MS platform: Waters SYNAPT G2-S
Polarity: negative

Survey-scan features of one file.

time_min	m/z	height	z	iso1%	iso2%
5.48	465.176	1.3e3	-	-	-
5.48	635.275	1.2e3	-	-	-
5.48	541.144	1.2e3	-	-	-
5.48	631.113	1.2e3	-	-	-
5.48	371.113	1.0e3	-	-	-
5.50	233.043	8.6e3	1	12	-
5.50	533.130	4.3e3	1	26	63
5.50	301.119	3.1e3	-	-	-
5.50	367.080	3.0e3	1	20	-
5.50	111.082	2.6e3	-	-	-
5.50	388.179	2.6e3	-	-	-
5.50	206.082	2.4e3	-	-	-
5.50	585.108	1.6e3	-	-	-
5.50	557.108	1.6e3	-	-	-
5.50	435.124	1.4e3	-	-	-
5.50	571.151	1.3e3	-	-	-
5.50	593.136	1.2e3	-	-	-
5.50	302.115	9.6e2	-	-	-
5.50	459.034	9.3e2	-	-	-
5.52	223.100	7.5e3	-	-	-
5.52	247.155	4.0e3	-	-	-
5.52	415.103	2.6e3	1	22	-
5.52	605.339	2.6e3	1	38	-
5.52	261.113	1.7e3	-	-	-
5.52	385.186	1.3e3	-	-	-
5.52	106.043	1.0e3	-	-	-
5.52	421.225	1.0e3	-	-	-
5.52	474.180	9.6e2	-	-	-
5.54	255.025	4.0e3	-	-	-
5.54	381.095	2.9e3	-	-	-
5.54	249.008	2.4e3	-	-	-
5.54	443.068	2.3e3	-	-	-
5.54	403.103	1.9e3	-	-	-
5.54	356.116	1.3e3	-	-	-
5.54	368.179	1.1e3	-	-	-
5.54	305.117	1.0e3	-	-	-
5.54	267.087	9.6e2	-	-	-
5.54	340.187	9.4e2	-	-	-
5.56	253.050	8.3e3	1	16	-
5.56	281.139	3.5e3	-	-	-
5.56	363.108	2.9e3	-	-	-
5.56	431.097	2.6e3	-	-	-
5.56	385.090	2.4e3	-	-	-
5.56	197.045	1.8e3	-	-	-
5.56	264.124	1.6e3	-	-	-
5.56	287.093	1.5e3	-	-	-
5.56	135.044	1.4e3	-	-	-
5.56	469.183	1.2e3	-	-	-
5.56	419.107	1.2e3	-	-	-
5.56	363.238	9.6e2	-	-	-
5.56	815.373	9.3e2	-	-	-
5.58	381.228	5.9e3	1	26	-
5.58	349.127	1.9e3	-	-	-
5.58	377.218	1.7e3	-	-	-
5.58	314.104	1.5e3	-	-	-
5.58	300.192	1.3e3	-	-	-
5.58	357.098	1.2e3	-	-	-
5.58	390.997	1.2e3	-	-	-
5.59	209.082	8.2e3	1	10	-
5.59	231.064	6.2e3	-	-	-
5.59	383.063	2.5e3	-	-	-
5.59	593.150	1.9e3	1	41	-
5.59	316.084	1.9e3	-	-	-
5.59	463.087	1.8e3	-	-	-
5.59	283.122	1.3e3	-	-	-
5.59	581.250	1.1e3	-	-	-
5.59	191.071	1.1e3	-	-	-
5.59	338.065	1.0e3	-	-	-
5.61	353.197	3.3e3	-	-	-
5.61	431.134	2.2e3	1	29	-
5.61	311.158	1.9e3	-	-	-
5.61	384.148	1.5e3	-	-	-
5.61	263.129	1.2e3	-	-	-
5.61	259.145	1.2e3	-	-	-
5.61	311.092	9.9e2	-	-	-
5.61	523.275	9.5e2	-	-	-
5.63	149.061	6.3e3	1	9	-
5.63	409.090	5.4e3	-	-	-
5.63	323.010	3.1e3	-	-	-
5.63	362.164	2.1e3	-	-	-
5.63	133.030	2.1e3	-	-	-
5.63	501.181	1.8e3	1	41	-
5.63	595.229	1.1e3	-	-	-
5.63	563.141	1.0e3	-	-	-
5.63	459.207	9.7e2	-	-	-
5.64	243.171	7.9e3	1	14	-
5.64	336.148	7.2e3	1	19	-
5.64	317.140	2.6e3	-	-	-
5.64	363.017	2.5e3	-	-	-
5.64	441.200	2.2e3	-	-	-
5.64	383.170	2.1e3	-	-	-
5.64	160.040	1.8e3	-	-	-
5.64	431.169	1.6e3	-	-	-
5.64	415.137	1.6e3	-	-	-
5.64	369.132	1.6e3	-	-	-
5.64	499.194	1.5e3	-	-	-
5.64	159.103	9.9e2	-	-	-
5.64	531.188	9.7e2	-	-	-
5.66	243.160	6.5e3	1	13	-
5.66	253.144	5.2e3	1	12	-
5.66	351.142	5.0e3	1	24	-
5.66	545.165	3.5e3	-	-	-
5.66	223.061	2.5e3	-	-	-
5.66	287.056	2.4e3	-	-	-
5.66	455.182	1.4e3	-	-	-
5.66	567.146	1.4e3	-	-	-
5.66	501.186	1.0e3	-	-	-
5.66	419.131	1.0e3	-	-	-
5.66	374.130	9.5e2	-	-	-
5.68	303.181	3.7e3	-	-	-
5.68	413.171	3.5e3	-	-	-
5.68	351.217	3.3e3	1	21	-
5.68	361.092	3.1e3	1	31	-
5.68	391.207	2.3e3	-	-	-
5.68	112.986	1.8e3	-	-	-
5.68	419.204	1.7e3	-	-	-
5.68	383.074	1.6e3	-	-	-
5.68	417.153	1.2e3	-	-	-
5.68	497.180	1.1e3	-	-	-
5.71	525.233	6.1e3	-	-	-
5.71	365.160	4.3e3	1	21	-
5.71	526.241	3.4e3	-	-	-
5.71	381.177	2.5e3	-	-	-
5.71	259.154	2.5e3	-	-	-
5.71	327.087	1.9e3	1	29	-
5.71	547.216	1.9e3	-	-	-
5.71	528.263	1.9e3	1	30	-
5.71	319.068	1.8e3	-	-	-
5.71	236.093	1.5e3	-	-	-
5.71	433.149	1.3e3	-	-	-
5.71	239.110	9.9e2	-	-	-
5.72	361.129	5.3e3	1	27	-
5.72	225.113	4.1e3	1	19	-
5.72	408.205	4.0e3	1	31	-
5.72	395.207	2.5e3	1	33	-
5.72	293.101	2.3e3	-	-	-
5.72	294.136	2.2e3	-	-	-
5.72	291.127	1.8e3	-	-	-
5.72	265.144	1.7e3	-	-	-
5.72	383.111	1.6e3	-	-	-
5.72	352.123	1.5e3	-	-	-
5.72	505.129	1.3e3	-	-	-
5.72	402.157	1.2e3	-	-	-
5.72	239.095	1.1e3	-	-	-
5.72	283.130	1.1e3	-	-	-
5.72	448.163	1.0e3	-	-	-
5.74	348.149	4.1e3	-	-	-
5.74	445.114	2.8e3	-	-	-
5.74	369.192	2.4e3	-	-	-
5.74	322.133	1.7e3	-	-	-
5.74	421.177	1.7e3	-	-	-
5.74	447.093	1.4e3	-	-	-
5.76	205.098	3.2e3	-	-	-
5.76	351.085	1.9e3	-	-	-
5.76	167.035	1.7e3	-	-	-
5.76	376.143	1.7e3	-	-	-
5.76	239.071	1.6e3	-	-	-
5.76	406.190	1.2e3	-	-	-
5.76	567.208	1.0e3	-	-	-
5.78	355.080	2.3e3	-	-	-
5.78	333.097	2.1e3	-	-	-
5.78	478.232	1.7e3	-	-	-
5.78	461.108	1.6e3	-	-	-
5.78	391.269	1.6e3	-	-	-
5.78	263.096	1.4e3	-	-	-
5.78	515.188	1.3e3	-	-	-
5.78	579.235	1.3e3	-	-	-
5.78	354.195	1.0e3	-	-	-
5.78	300.124	9.8e2	-	-	-
5.79	271.060	5.2e3	1	20	-
5.79	311.148	4.8e3	1	14	-
5.79	527.155	4.5e3	1	32	-
5.79	353.197	3.0e3	-	-	-
5.79	375.145	2.1e3	-	-	-
5.79	609.243	2.1e3	-	-	-
5.79	203.129	2.0e3	-	-	-
5.79	248.961	1.1e3	-	-	-
5.81	567.072	3.5e3	1	25	-
5.81	521.066	3.4e3	1	28	-
5.81	499.085	2.9e3	-	-	-
5.81	217.108	2.4e3	-	-	-
5.81	268.038	2.2e3	-	-	-
5.81	535.181	1.7e3	-	-	-
5.83	511.160	5.6e3	-	-	-
5.83	137.024	3.4e3	-	-	-
5.83	464.218	3.3e3	1	29	-
5.83	533.141	2.6e3	1	26	-
5.83	283.061	1.6e3	-	-	-
5.83	504.263	1.4e3	-	-	-
5.83	425.182	1.4e3	-	-	-
5.83	273.124	1.3e3	-	-	-
5.83	518.206	1.0e3	-	-	-
5.84	368.117	3.0e3	1	28	-
5.84	181.051	2.1e3	-	-	-
5.84	769.198	1.7e3	-	-	-
5.84	241.144	1.5e3	-	-	-
5.84	203.032	1.2e3	-	-	-
5.84	381.100	1.1e3	-	-	-
5.84	494.147	1.0e3	-	-	-
5.84	93.035	1.0e3	-	-	-
